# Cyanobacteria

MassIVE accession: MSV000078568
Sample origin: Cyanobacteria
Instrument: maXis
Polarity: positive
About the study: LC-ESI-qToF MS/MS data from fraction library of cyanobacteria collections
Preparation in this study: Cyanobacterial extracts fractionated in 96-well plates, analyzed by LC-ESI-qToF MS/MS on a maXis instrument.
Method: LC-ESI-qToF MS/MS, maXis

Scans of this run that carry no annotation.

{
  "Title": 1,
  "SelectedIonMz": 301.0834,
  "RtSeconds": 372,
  "peaks": [[285.221,100],[105.069,66],[203.174,61],[267.210,59],[119.086,46],[145.100,44],[201.161,40],[245.153,40],[175.146,39],[283.128,38],[147.118,37],[187.113,37],[283.200,37],[258.149,37]]
}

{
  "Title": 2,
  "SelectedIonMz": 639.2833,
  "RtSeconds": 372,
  "peaks": [[301.139,100],[363.250,60],[359.217,56],[361.236,44],[145.099,42],[291.228,35],[191.064,34],[635.456,34],[135.115,33],[244.114,33],[302.144,31],[181.164,31],[321.287,31],[252.081,27]]
}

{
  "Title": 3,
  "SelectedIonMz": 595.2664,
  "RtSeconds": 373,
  "peaks": [[466.368,100],[149.018,97],[317.206,97],[357.186,92],[385.315,80],[172.098,77],[287.174,77],[538.287,77],[270.092,75],[317.043,75],[331.197,75],[156.052,73],[319.151,73],[321.220,73]]
}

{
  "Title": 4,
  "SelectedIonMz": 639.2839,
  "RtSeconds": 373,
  "peaks": [[359.216,100],[301.142,92],[200.100,57],[362.234,53],[184.122,50],[342.217,50],[635.449,48],[619.431,47],[363.247,45],[325.233,44],[607.409,44],[275.117,42],[257.109,39],[291.269,39]]
}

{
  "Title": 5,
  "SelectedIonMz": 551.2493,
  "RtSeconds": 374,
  "peaks": [[425.216,100],[321.238,90],[163.115,82],[371.216,76],[188.922,74],[319.098,72],[401.194,72],[303.156,71],[195.115,68],[533.298,68],[183.103,66],[402.283,66],[481.274,66],[131.084,65]]
}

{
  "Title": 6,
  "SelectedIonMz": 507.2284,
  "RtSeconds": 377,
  "peaks": [[428.258,100],[435.263,80],[220.122,76],[479.198,76],[258.057,73],[173.087,72],[54.051,68],[200.945,68],[402.152,68],[298.156,66],[505.238,66],[243.117,65],[107.084,63],[401.753,63]]
}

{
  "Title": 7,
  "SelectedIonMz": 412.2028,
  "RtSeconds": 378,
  "peaks": [[337.235,100],[269.169,21],[212.063,14],[331.222,14],[338.206,13],[177.126,13],[332.238,12],[207.105,12],[395.286,11],[195.103,10],[187.012,10],[271.068,10],[410.294,9],[211.065,9]]
}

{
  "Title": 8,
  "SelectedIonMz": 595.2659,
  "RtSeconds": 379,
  "peaks": [[537.289,100],[569.299,69],[570.309,66],[187.102,49],[592.436,47],[591.431,42],[315.196,40],[229.072,37],[317.146,36],[319.237,35],[202.143,34],[258.271,34],[267.125,34],[283.232,34]]
}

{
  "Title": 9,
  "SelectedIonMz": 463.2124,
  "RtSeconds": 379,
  "peaks": [[424.972,100],[226.048,55],[425.989,47],[228.048,41],[426.976,39],[394.984,36],[353.022,36],[447.344,35],[298.994,32],[460.953,30],[110.086,28],[319.984,28],[211.033,27],[109.103,27]]
}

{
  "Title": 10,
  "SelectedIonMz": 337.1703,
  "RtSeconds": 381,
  "peaks": [[177.125,100],[166.097,17],[335.239,17],[195.134,10],[319.225,9],[221.116,8],[178.129,8],[320.227,6],[195.098,5],[334.234,5],[181.082,4]]
}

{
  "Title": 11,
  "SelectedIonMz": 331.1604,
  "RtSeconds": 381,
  "peaks": [[329.245,100],[111.116,53],[329.197,48],[123.088,44],[245.060,42],[169.122,41],[240.289,41],[189.163,40],[137.136,39],[185.134,37],[107.090,37],[327.820,37],[141.076,36],[233.116,36]]
}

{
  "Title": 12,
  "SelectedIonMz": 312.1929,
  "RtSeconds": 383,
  "peaks": [[144.102,100],[266.210,31],[238.212,26],[155.102,10],[192.180,8],[149.030,8],[141.173,8],[116.075,8],[240.222,8],[137.096,8],[124.989,7],[130.077,7],[167.107,7],[275.063,7]]
}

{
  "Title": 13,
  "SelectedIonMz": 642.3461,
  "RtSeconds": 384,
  "peaks": [[334.235,100],[331.224,50],[335.237,19],[332.228,10]]
}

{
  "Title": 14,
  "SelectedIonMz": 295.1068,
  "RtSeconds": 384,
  "peaks": [[183.137,100],[251.238,42],[160.132,28],[293.242,25],[279.233,22],[109.101,20],[155.104,20],[141.129,18],[95.083,15],[233.234,15],[121.106,13],[169.161,13],[184.141,12],[139.058,10]]
}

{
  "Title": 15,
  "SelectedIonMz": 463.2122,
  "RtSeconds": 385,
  "peaks": [[150.130,100],[338.228,81],[447.265,78],[152.080,74],[381.217,72],[199.099,71],[195.015,69],[337.159,69],[460.172,69],[181.100,68],[121.100,67],[217.097,64],[339.730,64],[357.211,64]]
}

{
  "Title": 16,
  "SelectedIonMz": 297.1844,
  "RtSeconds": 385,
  "peaks": [[183.139,100],[251.237,77],[279.233,47],[295.168,28],[155.108,20],[169.158,19],[141.126,19],[135.115,18],[121.104,17],[184.143,16],[233.230,15],[151.145,14],[280.232,14],[253.246,14]]
}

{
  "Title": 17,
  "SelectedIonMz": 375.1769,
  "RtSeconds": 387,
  "peaks": [[331.229,100],[372.290,75],[373.292,68],[373.242,65],[122.097,59],[261.173,59],[334.234,57],[275.185,56],[353.201,53],[260.200,52],[235.189,48],[259.183,46],[105.072,45],[192.161,45]]
}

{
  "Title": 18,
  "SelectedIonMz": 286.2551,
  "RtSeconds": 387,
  "peaks": [[284.333,100],[155.086,68],[256.136,51],[268.267,50],[243.114,47],[169.114,46],[245.113,45],[161.128,44],[159.122,42],[147.115,40],[189.168,40],[224.212,39],[211.079,37],[252.177,36]]
}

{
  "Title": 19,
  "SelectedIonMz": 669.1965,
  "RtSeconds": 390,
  "peaks": [[359.139,100],[331.224,96],[360.143,45],[361.135,43],[332.227,20],[362.138,15],[609.296,14],[360.285,14],[362.309,14],[596.295,14],[363.240,11],[595.280,11],[161.134,11],[334.254,11]]
}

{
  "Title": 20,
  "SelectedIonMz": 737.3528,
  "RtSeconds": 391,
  "peaks": [[331.223,100],[429.261,71],[369.239,34],[430.261,29],[332.227,26],[370.241,21],[427.242,13],[158.966,10],[309.215,8],[367.224,7],[333.230,7],[243.921,7],[359.158,7],[371.258,6]]
}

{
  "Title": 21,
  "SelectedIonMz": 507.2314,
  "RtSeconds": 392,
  "peaks": [[505.347,100],[429.258,30],[369.238,14],[430.268,13],[356.245,12],[381.192,12],[161.139,11],[150.082,11],[144.049,11],[178.078,10],[447.155,10],[385.214,10],[204.994,10],[173.079,9]]
}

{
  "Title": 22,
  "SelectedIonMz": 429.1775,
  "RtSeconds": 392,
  "peaks": [[369.240,100],[370.241,22],[367.224,14],[309.221,11],[226.950,10],[371.244,6],[363.189,5],[133.099,4],[185.115,4]]
}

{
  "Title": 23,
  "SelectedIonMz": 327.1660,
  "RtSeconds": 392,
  "peaks": [[287.194,100],[173.132,98],[269.225,94],[227.178,64],[183.100,56],[157.102,45],[287.232,35],[109.101,34],[270.226,34],[292.082,32],[284.184,31],[286.319,31],[293.693,31],[325.184,29]]
}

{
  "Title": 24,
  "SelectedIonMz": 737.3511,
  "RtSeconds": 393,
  "peaks": [[429.258,100],[331.221,87],[369.241,79],[332.226,29],[370.242,26],[430.262,25],[431.265,11],[276.194,8],[371.245,8],[357.233,7],[309.173,6],[554.616,6],[347.198,6],[735.432,6]]
}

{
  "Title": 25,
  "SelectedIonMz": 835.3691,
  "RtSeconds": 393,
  "peaks": [[429.262,100],[369.239,58],[370.245,25],[430.265,17],[309.215,9],[367.219,8],[315.009,7],[161.018,6],[545.793,6],[365.236,6],[433.274,6],[447.092,5],[530.069,5],[531.269,5]]
}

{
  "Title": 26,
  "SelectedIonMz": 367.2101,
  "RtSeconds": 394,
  "peaks": [[324.176,100],[280.108,91],[174.093,86],[365.223,86],[255.064,79],[121.060,75],[190.007,75],[301.175,75],[142.087,68],[99.079,66],[177.081,64],[327.224,64],[364.250,64],[137.056,62]]
}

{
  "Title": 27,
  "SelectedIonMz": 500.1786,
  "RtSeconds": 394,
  "peaks": [[271.163,100],[272.165,39],[440.256,17],[434.293,13],[369.248,12],[404.296,11],[441.253,11],[134.984,10],[498.276,10],[209.112,9],[280.173,9],[498.104,9],[174.128,9],[323.220,9]]
}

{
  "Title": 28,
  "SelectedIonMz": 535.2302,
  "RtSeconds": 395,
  "peaks": [[237.147,100],[332.217,94],[464.299,47],[271.163,38],[515.355,34],[465.310,33],[458.163,31],[334.235,31],[203.174,30],[250.174,29],[236.137,27],[532.407,27],[533.317,27],[123.118,25]]
}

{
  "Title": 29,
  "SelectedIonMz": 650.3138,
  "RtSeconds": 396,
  "peaks": [[470.251,100],[471.255,47],[191.106,26],[331.226,18],[344.224,12],[603.242,11],[145.104,10],[411.318,10],[472.263,10],[343.225,9],[333.218,9],[339.212,9],[345.246,9],[117.069,9]]
}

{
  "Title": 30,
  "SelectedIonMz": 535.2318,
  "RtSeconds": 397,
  "peaks": [[237.146,100],[191.089,97],[332.218,85],[282.250,79],[464.301,79],[333.223,63],[265.144,62],[234.135,54],[533.309,51],[311.128,49],[431.273,48],[173.071,47],[272.166,47],[215.111,46]]
}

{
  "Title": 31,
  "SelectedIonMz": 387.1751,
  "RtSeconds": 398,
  "peaks": [[257.113,100],[385.241,73],[385.185,55],[385.374,38],[221.115,37],[313.111,37],[136.073,33],[138.065,32],[153.127,32],[123.079,29],[256.228,29],[173.134,29],[301.139,28],[306.227,28]]
}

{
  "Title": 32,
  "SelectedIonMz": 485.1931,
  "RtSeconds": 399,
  "peaks": [[333.168,100],[482.257,64],[334.169,59],[448.116,49],[483.092,43],[139.028,39],[363.175,38],[453.263,38],[226.947,37],[265.138,35],[234.129,30],[485.199,29],[450.117,27],[203.138,26]]
}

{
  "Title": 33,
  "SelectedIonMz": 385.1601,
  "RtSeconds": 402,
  "peaks": [[325.214,100],[326.218,28],[258.158,5],[327.218,5],[383.199,4]]
}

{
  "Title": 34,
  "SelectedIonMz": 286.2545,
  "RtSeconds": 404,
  "peaks": [[284.331,100],[268.303,76],[258.118,53],[214.079,51],[147.114,50],[227.142,47],[105.069,45],[203.141,41],[129.071,40],[151.112,40],[257.252,40],[258.227,39],[240.191,37],[167.035,36]]
}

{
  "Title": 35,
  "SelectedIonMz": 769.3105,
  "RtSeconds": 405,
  "peaks": [[407.216,100],[347.194,70],[408.218,35],[325.215,28],[348.195,22],[326.217,8],[409.232,7]]
}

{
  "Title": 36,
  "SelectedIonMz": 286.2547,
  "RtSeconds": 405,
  "peaks": [[284.323,100],[119.085,90],[164.154,88],[188.159,87],[203.152,85],[271.238,81],[185.152,80],[266.257,80],[187.162,75],[145.101,72],[208.097,72],[105.071,68],[269.308,68],[283.748,68]]
}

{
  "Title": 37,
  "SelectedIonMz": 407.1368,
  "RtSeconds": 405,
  "peaks": [[347.194,100],[325.212,42],[348.197,19],[327.215,8],[271.165,7],[326.212,7],[278.251,7],[183.076,7],[226.129,6],[332.227,6],[219.087,6],[107.073,6],[137.136,6],[337.182,6]]
}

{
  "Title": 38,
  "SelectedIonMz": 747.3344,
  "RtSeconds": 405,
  "peaks": [[385.235,100],[325.213,50],[386.238,35],[326.217,12],[387.244,9]]
}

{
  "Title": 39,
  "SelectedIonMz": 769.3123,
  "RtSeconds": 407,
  "peaks": [[407.215,100],[347.193,86],[408.219,25],[325.214,22],[348.196,21],[326.211,10],[767.331,9],[465.325,9],[493.324,7],[767.476,7],[414.299,6],[249.045,6],[409.146,6],[434.284,6]]
}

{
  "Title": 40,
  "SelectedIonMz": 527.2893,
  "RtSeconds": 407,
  "peaks": [[525.282,100],[145.100,95],[407.212,60],[307.157,53],[133.030,51],[181.102,50],[349.155,50],[227.196,48],[525.355,48],[152.117,47],[488.060,47],[485.277,46],[169.076,45],[391.040,45]]
}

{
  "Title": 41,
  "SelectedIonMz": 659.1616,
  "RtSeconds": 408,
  "peaks": [[537.281,100],[631.259,63],[538.288,56],[536.285,51],[565.279,45],[233.113,35],[575.734,35],[360.252,34],[508.238,33],[159.085,32],[200.162,32],[605.440,32],[236.162,31],[345.255,31]]
}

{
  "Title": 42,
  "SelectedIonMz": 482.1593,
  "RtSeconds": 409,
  "peaks": [[233.115,100],[349.174,92],[275.110,76],[333.159,65],[159.009,62],[119.050,60],[213.044,59],[122.037,56],[218.081,56],[263.142,56],[143.021,55],[106.028,53],[207.051,53],[291.245,53]]
}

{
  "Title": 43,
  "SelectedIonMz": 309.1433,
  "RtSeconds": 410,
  "peaks": [[307.262,100],[270.119,85],[201.166,75],[307.050,74],[128.074,72],[239.180,69],[183.099,68],[181.958,66],[121.064,65],[215.874,65],[247.240,65],[307.160,65],[119.096,63],[123.114,63]]
}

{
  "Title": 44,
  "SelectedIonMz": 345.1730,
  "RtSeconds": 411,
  "peaks": [[281.246,100],[282.250,31],[299.261,27],[300.254,21],[263.238,20],[253.249,18],[245.224,14],[167.142,14],[147.117,13],[264.235,12],[109.101,12],[327.231,12],[309.273,11],[165.129,10]]
}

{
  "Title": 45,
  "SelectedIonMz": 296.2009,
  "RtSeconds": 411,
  "peaks": [[142.088,100],[223.166,62],[281.243,53],[225.084,41],[105.071,40],[160.138,39],[224.175,39],[228.915,35],[247.174,35],[183.141,34],[133.104,33],[214.114,33],[146.065,32],[155.101,32]]
}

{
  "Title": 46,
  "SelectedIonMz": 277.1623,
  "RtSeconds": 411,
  "peaks": [[181.119,100],[259.202,89],[121.101,84],[135.117,68],[235.168,68],[241.197,62],[231.171,56],[161.128,56],[164.156,52],[133.100,52],[207.146,49],[191.142,44],[221.158,42],[161.103,40]]
}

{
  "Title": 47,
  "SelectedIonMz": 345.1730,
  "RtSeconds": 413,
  "peaks": [[299.260,100],[281.248,93],[263.236,49],[245.228,36],[253.250,34],[329.249,23],[282.250,21],[165.128,21],[213.187,18],[133.100,18],[151.111,18],[213.163,17],[179.141,17],[286.309,17]]
}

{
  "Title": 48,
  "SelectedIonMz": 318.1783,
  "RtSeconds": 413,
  "peaks": [[316.225,100],[316.161,64],[315.166,52],[232.749,52],[170.110,44],[293.679,44],[91.044,41],[163.144,40],[235.199,39],[271.213,37],[315.243,36],[153.019,36],[279.238,36],[149.118,35]]
}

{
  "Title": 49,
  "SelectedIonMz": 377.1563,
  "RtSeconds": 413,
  "peaks": [[321.173,100],[315.162,96],[309.199,78],[330.126,77],[357.224,64],[299.192,58],[135.121,50],[297.141,50],[165.127,49],[148.926,46],[175.038,44],[374.240,44],[276.091,43],[358.246,43]]
}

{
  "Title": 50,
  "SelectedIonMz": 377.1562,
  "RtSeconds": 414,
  "peaks": [[375.244,100],[375.199,73],[299.196,68],[375.213,64],[165.970,54],[129.975,50],[109.101,49],[157.108,49],[231.100,47],[121.109,46],[355.183,46],[374.213,46],[321.181,44],[327.125,41]]
}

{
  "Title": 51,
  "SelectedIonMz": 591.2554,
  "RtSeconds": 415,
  "peaks": [[315.163,100],[316.166,21],[345.237,19],[589.387,16],[198.183,15],[318.247,14],[444.702,14],[321.181,13],[394.384,12],[377.353,11],[277.226,11],[167.941,10],[267.170,10],[238.071,10]]
}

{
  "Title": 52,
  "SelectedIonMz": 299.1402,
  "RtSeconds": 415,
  "peaks": [[297.260,100],[296.260,25],[142.084,24],[258.249,23],[281.243,14],[183.135,11],[296.945,11],[258.287,11],[297.182,11],[125.094,10],[257.156,10],[279.257,10],[153.135,10],[154.077,10]]
}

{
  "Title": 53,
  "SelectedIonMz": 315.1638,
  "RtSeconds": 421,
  "peaks": [[313.210,100],[109.105,43],[211.027,42],[275.113,42],[261.730,41],[186.048,38],[198.050,38],[310.175,38],[98.061,37],[236.253,37],[175.011,35],[197.113,35],[297.171,35],[156.039,34]]
}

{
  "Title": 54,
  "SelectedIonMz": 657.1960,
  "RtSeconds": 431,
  "peaks": [[639.311,100],[437.267,94],[640.311,59],[438.269,51],[481.279,30],[464.248,23],[435.197,21],[455.282,20],[429.299,20],[463.244,20],[517.843,20],[456.286,18],[459.284,17],[493.315,17]]
}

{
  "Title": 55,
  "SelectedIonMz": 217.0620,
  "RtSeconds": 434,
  "peaks": [[215.127,100],[215.086,91],[175.114,56],[158.962,48],[95.084,46],[217.059,41],[184.106,39],[147.064,38],[191.108,38],[191.150,38],[187.124,35]]
}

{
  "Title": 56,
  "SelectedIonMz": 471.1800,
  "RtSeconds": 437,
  "peaks": [[411.249,100],[351.225,27],[469.380,26],[129.080,16],[412.247,16],[352.241,15],[353.227,15],[448.017,14],[469.263,14],[205.076,14],[427.270,14],[256.237,13],[403.961,13],[84.914,13]]
}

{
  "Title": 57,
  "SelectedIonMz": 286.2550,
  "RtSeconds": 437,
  "peaks": [[284.324,100],[267.277,67],[93.075,63],[274.051,60],[143.083,55],[188.974,54],[219.927,54],[271.238,52],[268.270,51],[266.156,47],[227.184,46],[268.293,46],[284.294,45],[97.101,42]]
}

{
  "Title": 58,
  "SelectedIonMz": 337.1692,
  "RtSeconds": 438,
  "peaks": [[149.094,100],[263.162,97],[194.130,90],[195.132,42],[265.167,39],[264.161,38],[222.154,38],[319.230,36],[249.142,34],[110.032,34],[335.120,33],[318.210,29],[321.232,28],[214.143,27]]
}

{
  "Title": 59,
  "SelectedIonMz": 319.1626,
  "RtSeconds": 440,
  "peaks": [[317.214,100],[276.203,36],[275.199,29],[117.078,27],[161.131,27],[174.135,27],[292.088,26],[189.198,26],[317.084,26],[152.087,25],[189.168,25],[317.174,25],[159.114,24],[317.266,24]]
}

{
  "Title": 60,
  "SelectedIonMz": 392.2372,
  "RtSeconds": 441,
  "peaks": [[221.173,100],[374.303,78],[149.028,42],[222.180,39],[250.177,36],[236.161,31],[150.087,24],[165.109,19],[220.167,19],[375.300,18],[390.344,17],[192.134,16],[84.953,13],[249.207,12]]
}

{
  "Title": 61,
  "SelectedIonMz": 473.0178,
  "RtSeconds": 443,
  "peaks": [[245.061,100],[446.095,58],[247.058,48],[444.100,48],[448.098,43],[471.109,40],[445.101,27],[248.060,18],[471.310,17],[246.058,17],[338.238,14],[139.033,13],[175.007,13],[447.096,13]]
}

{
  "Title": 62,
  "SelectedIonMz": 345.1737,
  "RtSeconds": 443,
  "peaks": [[343.180,100],[229.193,97],[333.705,75],[341.180,74],[343.222,74],[202.092,69],[216.128,69],[203.047,68],[131.087,66],[321.702,66],[190.168,64],[253.154,64],[341.206,64],[215.108,60]]
}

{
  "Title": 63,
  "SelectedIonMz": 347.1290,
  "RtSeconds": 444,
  "peaks": [[327.229,100],[181.111,66],[140.142,53],[131.091,50],[139.072,50],[299.198,50],[119.082,42],[117.063,41],[161.093,41],[345.076,41],[160.085,40],[203.106,40],[233.116,39],[91.059,38]]
}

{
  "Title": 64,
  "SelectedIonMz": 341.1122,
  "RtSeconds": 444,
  "peaks": [[303.234,100],[119.104,74],[167.031,64],[205.053,63],[124.993,62],[267.209,60],[201.064,57],[132.102,56],[147.115,56],[161.091,53],[194.071,53],[157.010,51],[165.023,51],[218.025,51]]
}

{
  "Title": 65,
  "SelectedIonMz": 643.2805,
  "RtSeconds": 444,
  "peaks": [[341.179,100],[342.180,42],[641.310,20],[359.193,10],[325.195,9],[577.316,7],[576.303,7],[541.301,7],[641.392,7],[347.193,6],[578.322,6],[373.224,5],[337.068,5],[360.225,5]]
}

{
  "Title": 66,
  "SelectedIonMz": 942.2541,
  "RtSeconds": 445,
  "peaks": [[341.176,100],[643.393,13],[342.186,12],[898.457,10],[644.401,10],[445.217,9],[575.344,9],[577.329,9],[329.132,9],[359.190,8],[643.204,8],[392.351,8],[455.232,8],[711.815,8]]
}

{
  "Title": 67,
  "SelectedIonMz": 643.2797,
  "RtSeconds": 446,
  "peaks": [[341.177,100],[342.182,26],[577.318,11],[641.313,10],[578.318,7],[347.195,7],[319.228,6],[550.293,5],[578.400,5],[527.377,4],[515.359,4],[641.401,4],[425.713,4]]
}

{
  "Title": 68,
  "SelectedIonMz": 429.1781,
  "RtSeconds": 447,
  "peaks": [[367.224,100],[427.243,66],[427.272,59],[347.190,57],[427.328,51],[348.193,49],[301.143,39],[332.143,36],[311.299,34],[409.190,33],[427.147,33],[324.212,32],[368.233,32],[409.221,32]]
}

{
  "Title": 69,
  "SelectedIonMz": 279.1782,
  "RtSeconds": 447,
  "peaks": [[167.107,100],[123.119,96],[173.136,65],[277.181,57],[261.221,55],[149.130,47],[205.157,44],[109.103,42],[209.153,39],[125.138,35],[243.208,34],[277.099,34],[181.129,32],[205.199,32]]
}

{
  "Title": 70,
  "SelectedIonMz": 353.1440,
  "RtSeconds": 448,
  "peaks": [[350.184,100],[332.154,74],[351.252,74],[331.940,72],[337.200,67],[109.099,65],[314.190,60],[351.147,60],[105.071,59],[269.142,59],[291.171,59],[323.192,57],[339.184,56],[142.130,55]]
}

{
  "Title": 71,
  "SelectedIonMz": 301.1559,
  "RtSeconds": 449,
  "peaks": [[131.087,100],[191.122,68],[224.081,55],[151.117,53],[159.119,53],[168.096,53],[201.160,52],[215.146,51],[147.120,49],[223.144,49],[261.182,49],[186.102,47],[200.100,47],[268.212,47]]
}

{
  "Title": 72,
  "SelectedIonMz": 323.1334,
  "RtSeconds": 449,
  "peaks": [[321.236,100],[317.180,91],[320.269,72],[321.170,72],[128.992,66],[293.178,66],[205.168,64],[307.256,64],[150.082,62],[318.185,61],[163.146,59],[293.246,59],[109.101,58],[308.177,57]]
}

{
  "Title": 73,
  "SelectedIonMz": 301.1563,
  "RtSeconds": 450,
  "peaks": [[135.122,100],[299.162,62],[163.151,52],[160.135,51],[237.184,51],[254.247,51],[221.153,45],[298.338,45],[123.118,44],[179.185,43],[221.227,43],[277.073,42],[171.126,41],[177.049,41]]
}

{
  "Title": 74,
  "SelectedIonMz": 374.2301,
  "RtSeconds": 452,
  "peaks": [[305.214,100],[221.044,65],[144.983,64],[309.132,63],[91.066,58],[177.972,58],[233.063,54],[189.089,53],[211.160,53],[281.199,53],[231.128,51],[271.199,51],[133.957,49],[312.974,49]]
}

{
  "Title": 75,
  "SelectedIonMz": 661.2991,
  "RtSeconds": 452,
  "peaks": [[429.295,100],[430.304,80],[529.345,54],[658.406,54],[659.421,54],[355.186,52],[413.260,49],[409.154,45],[357.169,44],[390.272,44],[347.190,42],[359.223,40],[344.201,39],[241.120,37]]
}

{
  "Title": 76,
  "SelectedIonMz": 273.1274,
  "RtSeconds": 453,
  "peaks": [[230.219,100],[229.218,38],[231.226,15],[212.209,14],[248.227,12],[210.199,8],[103.077,8],[247.264,7],[194.202,6],[143.111,6],[204.060,6],[227.187,6],[119.089,6],[160.140,6]]
}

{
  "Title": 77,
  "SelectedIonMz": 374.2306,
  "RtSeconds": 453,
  "peaks": [[205.026,100],[267.158,81],[103.954,74],[275.714,63],[372.355,60],[146.987,57],[237.070,55],[259.064,55],[325.801,55],[177.092,54],[196.050,54],[123.962,53],[333.140,53],[268.169,52]]
}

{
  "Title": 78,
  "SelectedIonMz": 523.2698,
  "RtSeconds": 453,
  "peaks": [[273.179,100],[274.184,32],[477.256,12],[518.401,12],[362.298,11],[275.076,10],[406.258,10],[486.312,10],[255.133,10],[292.190,10],[423.310,9],[165.135,9],[521.256,9],[105.065,9]]
}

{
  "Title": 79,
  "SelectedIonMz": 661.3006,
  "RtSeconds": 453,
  "peaks": [[429.299,100],[659.418,72],[529.340,67],[259.130,60],[324.193,52],[355.186,52],[530.352,44],[323.196,43],[429.350,39],[175.077,38],[222.084,38],[414.285,38],[327.146,37],[211.122,35]]
}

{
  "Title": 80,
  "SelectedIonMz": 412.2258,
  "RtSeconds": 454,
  "peaks": [[352.284,100],[353.288,22],[144.101,7],[209.189,6]]
}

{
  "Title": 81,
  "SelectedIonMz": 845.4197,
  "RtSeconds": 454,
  "peaks": [[434.287,100],[435.290,37],[436.292,10],[375.273,5],[374.264,5]]
}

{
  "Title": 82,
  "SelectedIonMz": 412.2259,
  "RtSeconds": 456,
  "peaks": [[352.285,100],[353.288,21],[144.101,13],[252.195,7],[258.171,7],[224.202,7],[209.190,6],[253.201,5],[225.202,5],[366.267,5],[409.383,4]]
}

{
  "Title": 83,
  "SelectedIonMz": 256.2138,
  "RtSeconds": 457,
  "peaks": [[113.044,100],[192.045,100],[245.007,100],[111.045,84],[151.107,84],[158.077,84],[254.178,80],[153.127,78],[254.006,76],[163.148,73],[189.061,73],[138.132,71],[143.107,71],[145.106,71]]
}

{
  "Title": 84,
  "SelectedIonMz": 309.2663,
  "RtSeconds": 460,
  "peaks": [[261.225,100],[211.111,40],[307.266,39],[229.087,38],[276.177,37],[113.135,34],[149.035,34],[172.956,34],[207.107,34],[291.249,33],[142.933,32],[207.034,32],[258.870,32],[193.169,32]]
}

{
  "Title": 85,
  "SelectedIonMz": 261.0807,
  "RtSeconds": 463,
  "peaks": [[259.114,100],[243.219,78],[259.157,69],[196.242,67],[181.110,64],[203.055,59],[180.990,58],[155.108,56],[203.183,55],[239.090,55],[259.035,55],[193.966,53],[158.961,51],[259.076,46]]
}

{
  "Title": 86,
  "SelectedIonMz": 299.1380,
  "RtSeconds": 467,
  "peaks": [[238.226,100],[220.216,55],[139.111,26],[221.219,25],[172.140,24],[255.233,23],[237.222,23],[109.098,22],[265.174,22],[196.171,21],[257.249,20],[153.127,19],[219.211,19],[297.084,18]]
}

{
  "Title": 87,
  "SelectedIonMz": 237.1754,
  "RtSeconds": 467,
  "peaks": [[219.212,100],[121.102,29],[149.134,23],[107.084,22],[151.146,19],[135.116,19],[181.161,18],[95.086,16],[220.215,14],[110.126,13],[105.074,13],[164.154,13],[163.146,12],[167.148,12]]
}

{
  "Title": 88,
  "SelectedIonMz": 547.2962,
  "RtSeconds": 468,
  "peaks": [[311.189,100],[293.178,76],[294.183,27],[329.199,21],[312.193,19],[299.190,8],[313.197,8],[297.169,6],[315.181,6],[330.203,6],[545.353,5],[376.337,5],[255.236,5],[332.140,5]]
}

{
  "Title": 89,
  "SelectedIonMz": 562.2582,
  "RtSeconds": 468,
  "peaks": [[308.144,100],[326.152,44],[309.149,35],[251.075,19],[327.158,19],[311.145,18],[306.149,17],[312.141,14],[284.074,14],[279.111,13],[256.074,12],[269.086,12],[357.279,12],[189.040,12]]
}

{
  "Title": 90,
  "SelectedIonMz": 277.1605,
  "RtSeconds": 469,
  "peaks": [[197.242,100],[148.109,90],[149.101,90],[55.964,87],[133.106,78],[137.131,77],[191.145,77],[213.076,77],[95.088,75],[237.224,75],[217.086,72],[262.149,72],[231.091,68],[275.160,67]]
}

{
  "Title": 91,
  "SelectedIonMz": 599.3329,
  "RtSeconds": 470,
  "peaks": [[347.191,100],[299.195,85],[562.374,74],[343.225,63],[324.152,51],[262.250,48],[401.263,48],[596.378,42],[292.129,41],[563.367,37],[597.392,37],[308.143,36],[582.393,36],[135.116,35]]
}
